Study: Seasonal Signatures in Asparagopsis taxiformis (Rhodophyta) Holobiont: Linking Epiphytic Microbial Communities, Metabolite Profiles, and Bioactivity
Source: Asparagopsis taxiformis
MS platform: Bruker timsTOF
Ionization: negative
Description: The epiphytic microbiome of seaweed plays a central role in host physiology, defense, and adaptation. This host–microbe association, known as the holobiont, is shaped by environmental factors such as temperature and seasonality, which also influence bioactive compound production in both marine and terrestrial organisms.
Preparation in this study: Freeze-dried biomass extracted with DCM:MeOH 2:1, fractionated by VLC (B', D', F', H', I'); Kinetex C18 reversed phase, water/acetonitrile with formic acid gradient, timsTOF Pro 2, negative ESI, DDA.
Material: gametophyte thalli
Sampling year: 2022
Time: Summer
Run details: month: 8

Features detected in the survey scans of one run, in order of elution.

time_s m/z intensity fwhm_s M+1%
509 808.9237 1.3e3 9 -
510 361.2607 2.3e3 6 -
510 792.9516 1.2e3 12 -
511 449.3641 2.9e3 6 -
511 746.9738 1.3e3 22 -
511 403.2880 1.3e3 9 -
512 223.1345 2.2e3 14 -
512 144.9650 1.7e3 124 -
512 609.0007 1.4e3 5 -
514 301.2179 3.8e3 10 -
514 733.0034 1.5e3 10 -
514 860.9176 1.4e3 14 -
515 700.9818 1.5e3 14 -
518 300.8184 3.6e3 9 -
518 535.1579 1.4e3 8 -
519 521.1418 2.5e3 9 -
519 155.0351 1.9e3 20 -
519 585.8616 1.7e3 9 -
521 513.8043 2.1e3 18 -
523 169.0508 3.4e3 26 -
524 699.0898 1.8e3 5 -
524 334.7262 1.5e3 88 -
524 365.2194 1.4e3 25 -
525 685.0745 2.6e3 11 -
525 429.2479 1.7e3 71 -
525 382.8869 1.4e3 7 -
528 481.3309 2.2e3 13 -
528 403.2888 1.5e3 13 -
529 766.9541 1.6e3 21 -
529 764.9546 1.5e3 12 -
531 350.3067 2.8e3 17 -
531 527.1024 2.6e3 6 -
531 414.3231 1.6e3 7 -
531 844.9258 1.6e3 11 -
531 599.8774 1.4e3 8 -
532 525.1052 4.1e3 6 -
532 535.1339 3.5e3 7 -
532 367.1632 1.2e3 33 -
534 447.3489 3.9e3 6 -
535 856.9224 2.3e3 11 -
535 468.2340 1.4e3 19 -
535 794.9336 1.4e3 7 -
536 571.1504 2.7e3 11 -
536 665.1926 1.6e3 24 -
536 858.9227 1.5e3 7 -
536 894.8953 1.4e3 10 -
536 343.2684 1.1e3 20 -
538 327.2547 3.0e3 6 -
538 952.8554 1.6e3 6 -
539 824.9435 3.7e3 18 -
539 467.2323 3.6e3 66 -
539 711.0896 3.3e3 10 -
539 295.2266 3.1e3 7 -
539 561.4386 3.1e3 6 -
539 689.0247 2.9e3 16 -
539 725.1054 2.6e3 18 -
539 860.9185 2.4e3 16 -
539 337.2363 2.3e3 6 -
539 527.8195 2.1e3 17 -
539 703.0393 1.9e3 7 -
539 812.9417 1.9e3 30 -
539 872.9473 1.7e3 13 -
541 527.2423 3.9e3 10 -
541 729.6269 3.3e3 8 -
541 511.2285 2.6e3 17 -
541 513.2265 2.5e3 9 -
541 884.9620 2.5e3 18 -
541 741.2164 2.4e3 7 -
541 836.9853 1.9e3 15 -
541 862.9156 1.7e3 18 -
541 826.9409 1.7e3 18 -
541 776.9811 1.4e3 10 -
541 715.1843 1.3e3 7 -
542 822.9711 3.4e3 19 -
542 697.0663 2.3e3 18 -
542 892.8995 1.6e3 13 -
542 639.1451 1.6e3 14 -
542 702.9971 1.5e3 10 -
544 589.1705 3.6e3 17 29
544 411.1700 2.4e3 28 -
544 355.3226 2.0e3 7 -
544 733.0414 1.9e3 6 -
544 425.1854 1.5e3 18 -
545 405.2230 3.9e3 8 35
545 449.1233 2.7e3 19 -
545 604.1894 2.6e3 27 -
546 285.2636 2.6e3 30 -
546 898.8503 2.4e3 11 -
546 585.1663 2.2e3 19 -
546 246.9263 2.0e3 12 -
548 381.3380 3.5e3 7 -
548 405.1655 2.3e3 12 -
548 682.3327 2.2e3 30 -
548 860.8749 2.0e3 13 -
548 862.8717 2.0e3 11 -
548 896.8497 1.8e3 10 -
550 864.8694 3.5e3 17 -
550 669.0359 2.1e3 14 -
550 778.9375 1.5e3 11 -
550 868.8626 1.2e3 9 -
552 476.2761 4.1e3 28 -
552 866.8671 3.3e3 17 -
552 611.5439 3.0e3 9 -
552 888.9134 2.9e3 17 -
552 705.0110 2.8e3 13 -
552 729.0564 2.7e3 25 -
552 487.1922 2.1e3 56 -
552 536.2949 1.9e3 19 -
552 637.1475 1.9e3 18 -
552 956.8058 1.6e3 9 -
552 653.1594 1.6e3 18 -
554 703.0143 3.8e3 14 -
554 605.1836 3.5e3 31 39
554 468.2268 2.6e3 7 -
554 541.8352 2.3e3 20 -
554 717.0392 2.2e3 9 -
554 890.9127 2.1e3 17 -
554 651.1630 1.8e3 19 -
554 761.0387 1.7e3 9 -
554 419.1523 1.3e3 11 -
555 475.1840 2.8e3 24 -
555 410.2667 2.3e3 60 -
555 543.1651 2.0e3 24 -
555 405.0374 1.9e3 34 -
555 332.2970 1.8e3 23 -
555 409.4057 1.7e3 45 -
555 345.0158 1.7e3 18 -
557 469.2875 3.2e3 52 -
557 433.1727 2.9e3 22 -
557 556.3016 2.6e3 30 -
557 667.3074 2.3e3 29 -
557 305.0038 2.0e3 28 -
557 415.0270 2.0e3 18 -
557 236.9166 1.5e3 25 -
559 496.2825 3.7e3 24 34
559 782.8882 3.0e3 20 -
559 415.3069 3.0e3 7 -
559 784.8857 2.3e3 14 -
559 767.2608 2.3e3 10 -
559 818.8652 1.5e3 12 -
559 763.0351 1.5e3 9 -
559 820.8629 1.4e3 14 -
559 421.2820 1.3e3 12 -
561 455.2727 3.6e3 40 43
561 599.5449 2.1e3 12 -
561 391.0217 1.6e3 18 -
561 417.1608 1.2e3 14 -
562 357.2284 3.7e3 7 -
562 894.9164 2.5e3 7 -
562 717.0521 2.3e3 9 -
562 860.9369 2.0e3 9 -
562 896.9151 1.9e3 7 -
562 669.3223 1.3e3 16 -
562 141.0178 1.2e3 16 -
564 858.9403 2.5e3 10 -
564 453.3959 2.4e3 7 -
564 471.2658 2.2e3 11 -
566 561.1264 3.6e3 5 -
566 575.1420 3.4e3 7 -
566 633.2158 2.4e3 23 -
566 463.1392 2.1e3 20 -
566 403.3088 2.0e3 11 -
568 872.9632 4.1e3 16 33
568 517.1594 4.0e3 8 -
568 489.1954 3.7e3 20 -
568 826.9581 3.5e3 18 -
568 886.9792 2.8e3 16 -
568 447.1890 2.8e3 19 -
568 862.9340 2.6e3 18 -
568 557.1818 2.4e3 22 -
568 447.2386 1.8e3 32 -
568 153.0560 1.8e3 17 -
568 864.9326 1.5e3 9 -
570 900.8659 3.5e3 11 -
570 898.8666 2.7e3 11 -
570 307.2647 2.7e3 13 -
570 862.8900 2.5e3 9 -
570 864.8869 2.5e3 9 -
570 435.2972 1.9e3 73 -
570 172.8433 1.1e3 12 -
571 260.8423 3.4e3 11 -
571 659.1961 1.9e3 8 -
571 663.1924 1.7e3 9 -
571 902.8611 1.5e3 8 -
573 661.1939 3.4e3 9 -
573 256.8460 2.7e3 11 -
573 832.9059 2.5e3 18 -
573 866.8843 2.5e3 18 -
573 555.8506 2.5e3 18 -
573 355.2862 1.5e3 13 -
573 413.2917 1.4e3 13 -
575 652.2870 3.3e3 11 -
575 649.2989 2.7e3 12 -
575 878.9118 2.3e3 12 -
575 890.9292 2.3e3 12 -
575 645.2338 1.9e3 18 -
575 612.2733 1.8e3 7 -
575 632.2222 1.6e3 19 -
575 804.4992 1.3e3 13 -
577 297.2802 4.1e3 11 -
